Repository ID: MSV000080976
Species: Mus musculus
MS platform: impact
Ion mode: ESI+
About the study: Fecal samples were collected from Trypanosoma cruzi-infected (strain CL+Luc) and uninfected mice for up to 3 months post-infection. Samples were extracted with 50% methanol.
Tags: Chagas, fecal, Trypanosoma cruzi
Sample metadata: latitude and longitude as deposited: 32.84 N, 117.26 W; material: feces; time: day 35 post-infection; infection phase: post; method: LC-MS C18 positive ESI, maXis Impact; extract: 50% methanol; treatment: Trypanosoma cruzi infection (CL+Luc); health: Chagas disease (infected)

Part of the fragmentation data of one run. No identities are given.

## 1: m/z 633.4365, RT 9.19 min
117.094 = 93
133.089 = 55
175.136 = 79
177.114 = 53
389.249 = 63
447.288 = 100
505.329 = 80
563.373 = 60
621.412 = 56
630.411 = 41

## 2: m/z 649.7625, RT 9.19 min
117.094 = 13
175.136 = 9
389.250 = 9
393.211 = 6
447.292 = 12
505.332 = 9
563.374 = 11
567.332 = 6
625.378 = 7
649.760 = 100

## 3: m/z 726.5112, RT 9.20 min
117.094 = 100
157.125 = 41
175.135 = 75
233.177 = 44
389.252 = 70
447.291 = 68
505.334 = 62
563.376 = 47
621.416 = 41
679.459 = 41

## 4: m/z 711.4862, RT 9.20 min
99.085 = 51
117.094 = 100
133.089 = 62
157.124 = 35
175.135 = 95
177.114 = 51
233.177 = 37
707.789 = 30
708.120 = 44
708.456 = 40

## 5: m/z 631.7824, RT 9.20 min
117.094 = 100
175.135 = 47
349.185 = 42
389.245 = 59
447.290 = 82
505.331 = 68
563.366 = 53
629.408 = 56
629.742 = 43
630.076 = 51

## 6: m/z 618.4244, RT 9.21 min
89.063 = 41
117.094 = 100
133.089 = 44
175.136 = 46
389.250 = 54
447.293 = 59
505.330 = 48
537.326 = 33
595.371 = 41
615.402 = 44

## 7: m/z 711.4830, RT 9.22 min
89.064 = 39
99.085 = 46
115.078 = 43
117.094 = 100
133.089 = 81
157.126 = 47
175.136 = 71
177.113 = 35
708.125 = 50
708.455 = 45

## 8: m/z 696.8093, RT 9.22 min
89.063 = 36
99.083 = 33
115.080 = 44
117.095 = 100
133.089 = 50
157.124 = 27
175.136 = 49
389.248 = 26
693.447 = 36
693.794 = 37

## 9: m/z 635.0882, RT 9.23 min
117.094 = 11
233.177 = 5
349.182 = 6
389.250 = 8
407.226 = 6
447.289 = 18
505.333 = 12
563.370 = 10
621.413 = 9
635.086 = 100

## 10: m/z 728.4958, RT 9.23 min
115.079 = 5
117.095 = 10
175.136 = 7
389.251 = 9
447.291 = 12
505.332 = 11
563.375 = 7
621.419 = 6
679.451 = 5
728.495 = 100

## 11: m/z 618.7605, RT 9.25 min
117.095 = 100
133.090 = 33
175.136 = 64
363.200 = 41
389.252 = 89
447.293 = 76
505.335 = 57
563.377 = 45
595.363 = 34
615.404 = 33

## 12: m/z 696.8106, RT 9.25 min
99.085 = 51
115.078 = 56
117.095 = 100
133.089 = 96
157.125 = 42
175.134 = 97
177.115 = 74
233.177 = 48
447.286 = 48
681.442 = 40

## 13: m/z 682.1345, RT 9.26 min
89.064 = 47
99.085 = 47
117.095 = 100
133.089 = 78
157.126 = 41
175.137 = 73
233.177 = 44
678.782 = 40
679.114 = 64
679.452 = 55

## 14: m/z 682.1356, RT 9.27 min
89.064 = 50
99.084 = 43
117.094 = 100
133.088 = 90
175.137 = 89
177.116 = 41
233.179 = 42
477.305 = 48
679.113 = 49
679.448 = 60

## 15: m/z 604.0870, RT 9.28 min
117.095 = 79
133.089 = 34
175.137 = 53
313.200 = 33
319.174 = 31
377.216 = 44
389.253 = 87
447.295 = 100
505.336 = 75
563.377 = 72

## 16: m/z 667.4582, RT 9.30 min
87.049 = 62
89.064 = 49
99.085 = 55
115.079 = 55
117.095 = 100
133.089 = 48
175.135 = 96
447.290 = 43
664.106 = 46
664.441 = 49

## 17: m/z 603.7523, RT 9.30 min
117.094 = 93
175.136 = 59
377.216 = 43
389.252 = 83
432.268 = 39
447.294 = 100
505.336 = 77
563.380 = 44
600.391 = 45
600.723 = 51

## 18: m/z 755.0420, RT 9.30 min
99.084 = 41
117.095 = 100
175.135 = 89
233.177 = 58
389.252 = 65
447.293 = 89
505.332 = 52
563.379 = 66
679.459 = 45
751.819 = 44

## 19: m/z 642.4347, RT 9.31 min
115.078 = 29
117.096 = 47
175.135 = 40
447.294 = 29
563.370 = 23
639.422 = 52
639.756 = 100
640.093 = 56
640.414 = 58
640.916 = 31

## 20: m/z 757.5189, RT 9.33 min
117.095 = 9
175.135 = 7
186.126 = 5
389.250 = 6
447.294 = 9
505.334 = 8
563.375 = 6
621.417 = 6
679.456 = 6
757.519 = 100

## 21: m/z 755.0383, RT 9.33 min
117.095 = 100
157.124 = 41
175.135 = 77
233.176 = 43
389.251 = 69
447.292 = 62
505.334 = 63
563.375 = 59
621.417 = 52
679.459 = 44

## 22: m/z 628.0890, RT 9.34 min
117.095 = 100
175.136 = 43
233.179 = 37
389.253 = 57
447.292 = 63
505.337 = 61
624.740 = 82
625.077 = 89
625.413 = 49
625.745 = 56

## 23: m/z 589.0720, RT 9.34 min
117.094 = 76
175.134 = 50
333.189 = 42
389.251 = 100
447.290 = 97
505.335 = 74
563.375 = 52
585.711 = 50
586.050 = 65
586.388 = 60

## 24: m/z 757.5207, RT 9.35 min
117.095 = 8
175.135 = 6
186.126 = 4
389.251 = 8
447.292 = 9
505.333 = 8
563.375 = 8
621.416 = 6
679.456 = 5
757.519 = 100

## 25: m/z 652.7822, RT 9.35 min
99.085 = 74
117.095 = 100
133.090 = 58
175.135 = 83
233.178 = 52
389.248 = 67
447.291 = 90
505.330 = 68
621.415 = 51
649.418 = 47

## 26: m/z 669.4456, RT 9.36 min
117.095 = 16
133.089 = 9
175.137 = 9
313.199 = 9
389.252 = 18
447.291 = 20
505.333 = 13
563.374 = 11
621.415 = 13
669.442 = 100

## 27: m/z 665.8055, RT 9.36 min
117.094 = 38
175.135 = 28
389.251 = 25
393.212 = 23
447.292 = 48
505.334 = 35
563.371 = 32
663.432 = 81
663.767 = 100
664.102 = 58

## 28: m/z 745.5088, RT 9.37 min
99.085 = 39
117.095 = 100
133.088 = 51
157.126 = 42
175.136 = 91
233.176 = 43
389.249 = 37
447.293 = 36
505.330 = 46
563.372 = 40

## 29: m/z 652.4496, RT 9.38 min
117.095 = 100
133.089 = 47
175.136 = 73
389.248 = 60
447.288 = 83
505.331 = 66
563.374 = 54
621.413 = 53
649.089 = 49
649.422 = 61

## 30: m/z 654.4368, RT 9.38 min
117.094 = 12
133.090 = 6
175.135 = 10
313.201 = 6
389.249 = 8
447.289 = 15
505.332 = 14
563.372 = 9
621.415 = 8
654.436 = 100
